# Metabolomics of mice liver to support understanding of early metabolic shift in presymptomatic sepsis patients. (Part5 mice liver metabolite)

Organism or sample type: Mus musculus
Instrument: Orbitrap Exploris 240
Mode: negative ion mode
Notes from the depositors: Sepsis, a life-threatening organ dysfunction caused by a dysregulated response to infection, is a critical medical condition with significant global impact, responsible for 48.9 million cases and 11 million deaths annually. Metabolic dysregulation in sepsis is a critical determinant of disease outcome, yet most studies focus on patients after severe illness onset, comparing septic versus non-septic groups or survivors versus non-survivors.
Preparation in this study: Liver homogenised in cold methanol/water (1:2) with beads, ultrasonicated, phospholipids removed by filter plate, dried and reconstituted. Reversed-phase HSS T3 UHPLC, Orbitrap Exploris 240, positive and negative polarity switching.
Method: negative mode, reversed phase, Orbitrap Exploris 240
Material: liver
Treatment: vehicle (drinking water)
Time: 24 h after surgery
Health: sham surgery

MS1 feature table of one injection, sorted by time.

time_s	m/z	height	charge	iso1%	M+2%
686	271.874	3.6e4	-	-	-
686	538.800	3.3e4	-	-	-
687	89.941	3.8e4	-	-	-
687	327.906	3.2e4	-	-	-
687	216.883	7.4e4	-	-	-
687	604.792	5.0e4	-	-	-
687	304.914	4.4e4	-	-	-
689	102.934	8.2e4	-	-	-
689	104.929	4.9e4	-	-	-
689	209.919	3.6e4	-	-	-
689	320.833	3.4e4	-	-	-
689	462.877	8.3e4	-	-	-
689	426.828	3.5e4	-	-	-
689	608.735	3.4e4	-	-	-
689	744.783	3.4e4	-	-	-
689	168.836	3.3e4	-	-	-
689	260.902	3.3e4	-	-	-
690	463.890	4.0e4	-	-	-
691	156.895	4.0e4	-	-	-
691	363.882	3.5e4	-	-	-
691	219.951	9.7e4	-	-	-
691	218.952	3.5e4	-	-	-
692	147.939	3.8e4	-	-	-
692	270.971	5.7e4	-	-	-
692	159.887	3.9e4	-	-	-
692	530.792	3.9e4	-	-	-
693	199.900	5.0e4	-	-	-
693	557.870	4.3e4	-	-	-
693	157.863	3.5e4	-	-	-
693	372.901	3.2e4	-	-	-
694	264.889	3.6e4	-	-	-
694	474.780	4.1e4	-	-	-
695	223.901	1.1e5	-	-	-
695	219.951	1.0e5	-	-	-
695	355.849	3.5e4	-	-	-
696	147.947	4.7e4	-	-	-
696	182.902	3.7e4	-	-	-
696	248.922	3.6e4	-	-	-
696	184.890	3.3e4	-	-	-
696	260.902	3.3e4	-	-	-
